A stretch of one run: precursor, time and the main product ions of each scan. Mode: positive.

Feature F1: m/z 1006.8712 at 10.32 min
[
> (102.1292, 14)
> (130.0963, 2)
> (174.0898, 3)
> (175.1190, 51)
> (176.1199, 7)
> (577.5161, 3)
> (577.5314, 1)
> (848.7404, 3)
> (848.7778, 3)
> (1006.8757, 100)
]

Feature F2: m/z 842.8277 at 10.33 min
[
> (236.2380, 1)
> (264.2664, 14)
> (364.3583, 1)
> (586.5895, 14)
> (784.5793, 2)
> (842.8292, 100)
]

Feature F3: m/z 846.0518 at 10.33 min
[
> (547.4632, 19)
> (547.4893, 5)
> (549.4871, 60)
> (551.5015, 12)
> (573.4830, 100)
> (575.5048, 89)
> (577.5247, 19)
> (589.5959, 7)
> (601.5242, 17)
> (829.7119, 17)
]

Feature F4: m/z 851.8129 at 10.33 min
[
> (550.4882, 28)
> (551.4927, 45)
> (552.4984, 43)
> (553.5081, 22)
> (554.5120, 17)
> (576.5047, 50)
> (577.5080, 100)
> (578.5135, 100)
> (579.5235, 47)
> (580.5266, 40)
]

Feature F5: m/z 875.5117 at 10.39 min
[
> (263.2374, 9)
> (575.5012, 81)
> (576.5048, 98)
> (577.5161, 70)
> (578.5193, 83)
> (601.5167, 79)
> (602.5206, 100)
> (603.5350, 26)
> (604.5352, 44)
> (858.7617, 53)
]

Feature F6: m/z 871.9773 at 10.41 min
[
> (287.2388, 4)
> (313.2764, 4)
> (551.5013, 27)
> (573.4877, 45)
> (575.5034, 100)
> (577.5203, 30)
> (599.5005, 76)
> (601.5181, 35)
> (837.7332, 5)
> (855.7495, 32)
]

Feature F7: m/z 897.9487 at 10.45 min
[
> (287.2347, 8)
> (313.2727, 7)
> (551.5022, 15)
> (552.5047, 7)
> (575.4992, 13)
> (577.5150, 100)
> (599.5023, 33)
> (601.5176, 12)
> (625.5146, 37)
> (881.7521, 32)
]

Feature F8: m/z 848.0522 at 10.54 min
[
> (549.4848, 29)
> (550.4880, 3)
> (551.5013, 22)
> (574.4914, 3)
> (575.5007, 100)
> (576.5027, 3)
> (577.5167, 37)
> (603.5413, 7)
]

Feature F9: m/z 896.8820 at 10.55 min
[
> (262.2592, 1)
> (264.2668, 9)
> (392.3807, 1)
> (575.5056, 3)
> (577.5265, 1)
> (612.6011, 4)
> (614.5998, 1)
> (614.6262, 8)
> (894.0110, 3)
> (896.8702, 100)
]

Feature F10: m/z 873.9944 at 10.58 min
[
> (573.4858, 3)
> (574.4913, 5)
> (575.4993, 100)
> (576.5065, 10)
> (577.5186, 64)
> (600.5097, 6)
> (601.5165, 89)
> (602.5248, 4)
> (603.5316, 15)
> (857.7534, 10)
]

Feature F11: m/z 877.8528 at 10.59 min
[
> (265.2523, 6)
> (576.5062, 9)
> (577.5157, 79)
> (578.5193, 100)
> (579.5281, 5)
> (580.5302, 5)
> (603.5313, 60)
> (604.5353, 89)
> (860.7773, 17)
> (875.0045, 5)
]

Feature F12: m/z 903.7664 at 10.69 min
[
> (576.5059, 25)
> (578.5209, 31)
> (602.5218, 36)
> (603.5317, 74)
> (604.5355, 100)
> (605.5510, 25)
> (606.5502, 39)
> (629.5492, 24)
> (630.5523, 43)
> (886.7923, 33)
]

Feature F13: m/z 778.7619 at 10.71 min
[
> (116.1436, 3)
> (237.2205, 2)
> (239.2361, 11)
> (255.2303, 5)
> (761.7336, 100)
> (778.7620, 23)
]

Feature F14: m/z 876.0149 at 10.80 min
[
> (575.5012, 16)
> (576.5054, 26)
> (577.5185, 100)
> (578.5203, 18)
> (579.5316, 3)
> (601.5192, 10)
> (602.5218, 24)
> (603.5345, 62)
> (604.5343, 6)
> (858.7587, 4)
]

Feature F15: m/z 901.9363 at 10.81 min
[
> (575.5013, 9)
> (577.5139, 12)
> (601.5171, 32)
> (602.5197, 51)
> (603.5331, 100)
> (604.5339, 24)
> (605.5472, 14)
> (628.5385, 9)
> (629.5458, 15)
> (884.7739, 13)
]

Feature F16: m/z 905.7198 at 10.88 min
[
> (576.5064, 24)
> (577.5165, 61)
> (578.5195, 76)
> (603.5328, 50)
> (604.5364, 69)
> (605.5474, 78)
> (606.5504, 100)
> (608.5665, 23)
> (631.5634, 60)
> (632.5673, 88)
]

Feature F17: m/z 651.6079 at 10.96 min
[
> (81.0697, 3)
> (147.1157, 1)
> (203.1806, 2)
> (229.1983, 2)
> (233.2306, 2)
> (259.2435, 2)
> (363.3289, 22)
> (369.3509, 35)
> (375.3254, 6)
> (651.6057, 100)
]

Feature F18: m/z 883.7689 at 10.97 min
[
> (552.5048, 19)
> (553.5084, 29)
> (554.5094, 22)
> (579.5336, 13)
> (580.5353, 50)
> (581.5407, 90)
> (582.5435, 67)
> (608.5676, 49)
> (609.5724, 100)
> (610.5743, 90)
]

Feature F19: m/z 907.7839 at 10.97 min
[
> (577.5173, 70)
> (578.5212, 88)
> (579.5331, 17)
> (580.5359, 26)
> (605.5487, 53)
> (606.5531, 75)
> (607.5643, 61)
> (608.5673, 83)
> (633.5797, 69)
> (634.5837, 100)
]

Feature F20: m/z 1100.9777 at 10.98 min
[
> (551.4976, 2)
> (571.4677, 1)
> (575.4942, 3)
> (577.5157, 26)
> (603.5385, 2)
> (801.6959, 26)
> (827.7087, 39)
> (828.7117, 1)
> (1083.9547, 7)
> (1100.9783, 100)
]

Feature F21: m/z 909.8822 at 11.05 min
[
> (578.5222, 56)
> (579.5258, 91)
> (580.5286, 67)
> (607.5572, 51)
> (608.5651, 76)
> (609.5721, 77)
> (610.5763, 66)
> (634.5845, 50)
> (635.5896, 100)
> (636.5918, 97)
]

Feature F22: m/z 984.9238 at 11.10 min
[
> (601.5179, 60)
> (629.5493, 55)
> (655.5652, 18)
> (657.5801, 41)
> (659.5952, 35)
> (661.6099, 26)
> (683.5944, 26)
> (685.6115, 100)
> (687.6268, 81)
> (967.8669, 55)
]

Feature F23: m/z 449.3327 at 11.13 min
[
> (59.0629, 35)
> (102.1278, 1)
> (366.2315, 2)
> (367.2383, 1)
> (449.3391, 100)
]

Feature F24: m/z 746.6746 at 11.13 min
[
> (161.1343, 3)
> (184.0766, 5)
> (243.2103, 2)
> (369.3490, 100)
> (605.5501, 8)
> (729.6751, 4)
> (746.6804, 82)
]

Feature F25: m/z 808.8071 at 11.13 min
[
> (184.0728, 8)
> (257.2466, 3)
> (267.2689, 5)
> (285.2787, 4)
> (525.5219, 3)
> (535.5455, 3)
> (537.5486, 3)
> (553.5554, 2)
> (791.7845, 100)
> (808.8087, 25)
]

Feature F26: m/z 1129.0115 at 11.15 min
[
> (575.5010, 10)
> (577.5172, 18)
> (603.5333, 7)
> (605.5425, 6)
> (827.7066, 6)
> (829.7253, 25)
> (831.7407, 4)
> (855.7396, 36)
> (1111.9806, 9)
> (1129.0087, 100)
]

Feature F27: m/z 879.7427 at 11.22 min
[
> (577.5178, 44)
> (578.5218, 91)
> (579.5273, 87)
> (580.5327, 90)
> (597.4815, 7)
> (604.5352, 21)
> (605.5442, 68)
> (606.5500, 100)
> (623.4946, 5)
> (862.7920, 5)
]

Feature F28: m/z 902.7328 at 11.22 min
[
> (575.5022, 13)
> (577.5179, 12)
> (601.5180, 15)
> (602.5211, 8)
> (603.5322, 100)
> (604.5389, 4)
> (605.5467, 21)
> (629.5493, 21)
> (631.5634, 4)
> (885.7874, 14)
]

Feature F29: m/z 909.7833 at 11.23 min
[
> (551.5037, 10)
> (552.5037, 16)
> (579.5342, 38)
> (580.5375, 64)
> (607.5651, 49)
> (608.5685, 94)
> (635.5961, 44)
> (636.6006, 100)
]

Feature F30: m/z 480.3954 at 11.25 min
[
> (81.0715, 2)
> (88.1129, 69)
> (89.1161, 24)
> (167.9939, 32)
> (281.0545, 2)
> (297.0839, 7)
> (372.9727, 6)
> (445.3677, 5)
> (462.2589, 17)
> (480.3946, 100)
]

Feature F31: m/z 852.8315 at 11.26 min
[
> (551.5010, 21)
> (552.5054, 29)
> (553.5077, 29)
> (565.5461, 2)
> (577.5179, 18)
> (578.5215, 66)
> (579.5273, 100)
> (593.5871, 2)
]

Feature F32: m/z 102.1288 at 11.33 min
[
> (57.0738, 3)
> (58.0682, 11)
> (60.0472, 43)
> (60.0839, 34)
> (61.0681, 1)
> (72.0828, 2)
> (74.0982, 8)
> (84.0799, 1)
> (102.1284, 100)
]

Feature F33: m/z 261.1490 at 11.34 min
[
> (98.9772, 100)
> (99.9750, 16)
> (123.0815, 18)
> (132.1356, 18)
> (159.0330, 47)
> (160.0036, 13)
> (160.0393, 33)
> (201.0610, 83)
> (201.1000, 15)
> (244.1626, 12)
]

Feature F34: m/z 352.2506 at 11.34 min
[
> (74.0980, 100)
> (143.1544, 2)
> (149.0210, 2)
> (210.1677, 3)
> (279.0925, 2)
> (352.2488, 45)
]

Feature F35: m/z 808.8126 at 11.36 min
[
> (184.0728, 18)
> (257.2454, 3)
> (479.4855, 5)
> (507.5094, 3)
> (535.5445, 100)
> (625.5181, 5)
> (749.5019, 4)
> (791.8040, 2)
> (808.8060, 76)
]

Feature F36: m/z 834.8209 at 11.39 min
[
> (184.0729, 36)
> (533.5328, 9)
> (535.4731, 13)
> (535.5419, 89)
> (549.4863, 16)
> (561.4846, 29)
> (561.5584, 100)
> (563.5020, 28)
> (563.5743, 39)
> (575.5051, 22)
]

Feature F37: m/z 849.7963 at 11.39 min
[
> (549.4879, 27)
> (550.4918, 50)
> (551.5025, 16)
> (552.5061, 22)
> (575.5035, 48)
> (576.5074, 100)
> (577.5186, 34)
> (578.5213, 55)
> (604.5382, 9)
> (832.7401, 6)
]

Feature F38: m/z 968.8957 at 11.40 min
[
> (593.5812, 12)
> (619.5963, 16)
> (621.6147, 40)
> (647.6309, 100)
> (653.5491, 11)
> (667.5997, 16)
> (669.6168, 25)
> (695.6314, 19)
> (883.7696, 11)
> (951.8714, 71)
]

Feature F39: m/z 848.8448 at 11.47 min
[
> (549.4863, 59)
> (549.5587, 2)
> (550.4873, 3)
> (551.5018, 28)
> (575.5013, 100)
> (576.5047, 4)
> (577.5164, 62)
> (603.5324, 10)
> (831.7409, 5)
]

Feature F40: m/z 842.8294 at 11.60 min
[
> (264.2689, 9)
> (364.3534, 2)
> (545.4558, 2)
> (569.4559, 2)
> (571.4632, 2)
> (573.4851, 2)
> (575.5097, 3)
> (586.5942, 11)
> (825.6902, 1)
> (842.8232, 100)
]

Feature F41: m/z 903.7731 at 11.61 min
[
> (576.5068, 7)
> (578.5227, 7)
> (602.5209, 9)
> (603.5347, 59)
> (604.5382, 100)
> (605.5490, 8)
> (606.5523, 12)
> (629.5472, 6)
> (630.5542, 14)
> (886.7930, 11)
]

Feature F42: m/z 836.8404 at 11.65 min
[
> (184.0712, 9)
> (479.4796, 8)
> (535.5421, 37)
> (537.4849, 26)
> (549.4882, 8)
> (551.4989, 18)
> (563.5016, 73)
> (563.5739, 100)
> (577.5174, 31)
> (819.7855, 6)
]

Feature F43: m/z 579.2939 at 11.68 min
[
> (301.1420, 100)
> (579.2929, 17)
]

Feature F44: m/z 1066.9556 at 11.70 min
[
> (177.1635, 23)
> (347.2733, 3)
> (444.3737, 9)
> (537.4443, 14)
> (603.5109, 6)
> (669.5610, 3)
> (793.6847, 46)
> (899.7837, 8)
> (1049.9255, 80)
> (1066.9507, 100)
]

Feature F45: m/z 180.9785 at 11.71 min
[
> (57.0358, 22)
> (61.0678, 36)
> (98.9757, 100)
> (117.0574, 52)
> (121.1025, 45)
> (121.1237, 73)
> (122.9787, 31)
> (139.0832, 50)
> (140.0031, 26)
> (152.0618, 27)
]

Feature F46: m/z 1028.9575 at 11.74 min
[
> (575.4984, 3)
> (601.5180, 9)
> (603.5292, 2)
> (629.5605, 2)
> (729.6759, 15)
> (731.6988, 13)
> (755.6835, 6)
> (757.7085, 2)
> (1011.9081, 3)
> (1028.9585, 100)
]

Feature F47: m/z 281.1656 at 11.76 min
[
> (121.0300, 4)
> (122.0319, 4)
> (123.0345, 3)
> (149.0235, 59)
> (150.0266, 86)
> (151.0282, 100)
> (205.0867, 4)
> (206.0873, 7)
> (207.0900, 18)
> (281.1653, 22)
]

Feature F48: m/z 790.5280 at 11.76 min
[
> (184.0714, 6)
> (339.2955, 2)
> (519.4454, 3)
> (605.5327, 11)
> (627.5228, 2)
> (649.5167, 42)
> (747.4687, 4)
> (747.5059, 9)
> (773.5646, 2)
> (790.5396, 100)
]

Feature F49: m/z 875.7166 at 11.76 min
[
> (575.5010, 63)
> (576.5047, 100)
> (577.5167, 49)
> (578.5201, 75)
> (601.5177, 50)
> (602.5205, 95)
> (603.5328, 16)
> (604.5359, 29)
> (840.7440, 4)
> (858.7606, 26)
]

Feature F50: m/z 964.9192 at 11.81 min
[
> (551.5019, 8)
> (579.5354, 11)
> (635.6024, 3)
> (663.6280, 14)
> (691.6592, 31)
> (879.7396, 32)
> (880.7386, 4)
> (882.7546, 58)
> (906.7603, 4)
> (964.9190, 100)
]

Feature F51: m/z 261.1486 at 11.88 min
[
> (98.9756, 100)
> (99.9801, 26)
> (140.0010, 31)
> (140.9808, 27)
> (159.0342, 21)
> (160.0396, 22)
> (201.0112, 26)
> (201.0659, 33)
> (242.9772, 31)
> (243.2001, 20)
]

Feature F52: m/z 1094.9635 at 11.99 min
[
> (177.1635, 17)
> (537.4433, 8)
> (599.5009, 37)
> (793.6844, 15)
> (795.7216, 13)
> (797.7390, 56)
> (799.7539, 19)
> (821.7212, 16)
> (927.8140, 7)
> (1077.9650, 100)
]

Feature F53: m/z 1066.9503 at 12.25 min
[
> (177.1633, 13)
> (321.2574, 5)
> (347.2730, 3)
> (537.4443, 9)
> (603.5098, 6)
> (657.5585, 3)
> (669.5597, 3)
> (793.6841, 45)
> (1049.9247, 26)
> (1066.9503, 100)
]

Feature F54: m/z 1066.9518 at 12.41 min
[
> (177.1632, 8)
> (269.2271, 3)
> (347.2735, 3)
> (537.4439, 9)
> (603.5122, 10)
> (657.5579, 3)
> (793.6856, 27)
> (899.7818, 3)
> (1049.9259, 30)
> (1066.9506, 100)
]

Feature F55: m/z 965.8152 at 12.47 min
[
> (617.5105, 2)
> (880.7444, 35)
> (881.7493, 4)
> (882.7556, 3)
> (883.7645, 34)
> (905.7520, 5)
> (907.7688, 19)
> (921.7353, 3)
> (921.7641, 2)
> (965.8174, 100)
]

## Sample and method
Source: Mus musculus
Medium: high fat diet for 10 weeks
Method: QTOF positive mode
Genotype: wild type
Material: liver
Data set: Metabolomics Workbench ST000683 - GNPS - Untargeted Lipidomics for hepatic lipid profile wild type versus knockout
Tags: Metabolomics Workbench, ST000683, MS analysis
